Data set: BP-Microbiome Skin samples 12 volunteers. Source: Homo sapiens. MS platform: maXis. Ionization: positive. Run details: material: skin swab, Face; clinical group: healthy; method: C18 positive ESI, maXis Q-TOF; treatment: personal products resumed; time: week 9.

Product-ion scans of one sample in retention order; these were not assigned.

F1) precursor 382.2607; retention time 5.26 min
93.0722;79 99.0491;100 161.0949;68 163.1122;75 175.1290;79 202.9906;57 207.0638;68 216.1142;86 235.1645;95 261.1830;64 305.2116;100 327.2316;61 365.3154;70 367.1834;50 367.9991;75 380.1832;59 380.2142;49 382.2634;47

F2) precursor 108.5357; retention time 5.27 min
98.5131;100 98.7328;23

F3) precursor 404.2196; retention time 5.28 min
99.0807;35 137.0979;33 149.9772;36 161.0115;38 175.0131;35 181.0446;39 210.9059;36 275.0751;38 280.0058;39 332.1385;34 342.2405;35 353.9006;34 360.2414;48 369.2238;46 371.2358;38 387.1890;100 395.1812;38 402.1830;34

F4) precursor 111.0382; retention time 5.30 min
79.0167;100 96.0101;86 97.0100;63 97.0277;67 100.0249;53 100.0388;14 105.1224;49 107.1293;59

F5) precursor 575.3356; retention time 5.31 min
97.0277;45 100.0866;55 125.0982;100 143.1097;45 149.1338;44 153.0950;55 171.0907;44 171.1193;46 181.1169;50 207.1353;50 217.1529;43 244.1534;46 245.1345;55 305.1456;50 506.2435;52 507.0445;58 557.3428;45 573.3382;64

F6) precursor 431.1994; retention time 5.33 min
90.9746;34 109.0640;42 119.0572;41 119.0849;100 133.0649;38 135.0819;53 147.0800;39 193.1104;38 245.1332;32 259.0896;33 279.1356;44 281.1455;36 296.1259;47 297.1268;46 369.9011;42 415.2031;48 416.2172;36 417.2039;44

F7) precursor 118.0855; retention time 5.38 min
116.9624;8 118.0312;4 118.0864;100

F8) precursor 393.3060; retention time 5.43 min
81.9800;69 114.1372;78 123.0451;89 126.0523;69 149.0151;68 151.0943;81 155.0974;82 157.1005;66 164.1470;80 167.0405;68 257.0770;66 268.1519;69 275.1668;74 318.1929;76 347.1973;80 355.3006;69 358.2481;74 391.2535;100

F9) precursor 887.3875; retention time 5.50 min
200.0976;51 265.0067;52 401.2345;61 405.2343;64 409.1455;50 464.1245;57 522.3139;58 555.0315;54 571.3257;60 573.1328;53 581.2902;50 677.2866;51 733.2629;61 742.8977;54 747.3420;56 843.4265;54 851.4647;56 887.3864;100

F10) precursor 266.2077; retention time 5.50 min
105.0672;74 115.9774;85 136.0710;77 155.1060;86 173.1116;78 189.1496;75 207.1208;89 211.2003;86 216.1227;100 231.1603;86 245.0485;75 264.1499;68

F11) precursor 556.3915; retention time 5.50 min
94.8623;44 99.0431;45 125.0966;77 143.1043;42 153.0849;38 218.1556;42 231.1241;38 240.1286;42 243.1353;47 247.1691;38 283.1847;100 312.8467;42 376.2239;44 379.2181;40 427.2265;38 474.2954;38 498.7342;45 545.7553;48

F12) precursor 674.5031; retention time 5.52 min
118.8856;45 175.1368;47 281.0946;40 282.0787;57 295.2159;45 325.2493;36 341.0611;42 393.2235;36 405.3186;42 429.2137;36 430.1079;39 432.2792;39 433.2303;42 437.1950;42 455.1408;36 457.2935;36 660.1738;37 674.5071;100
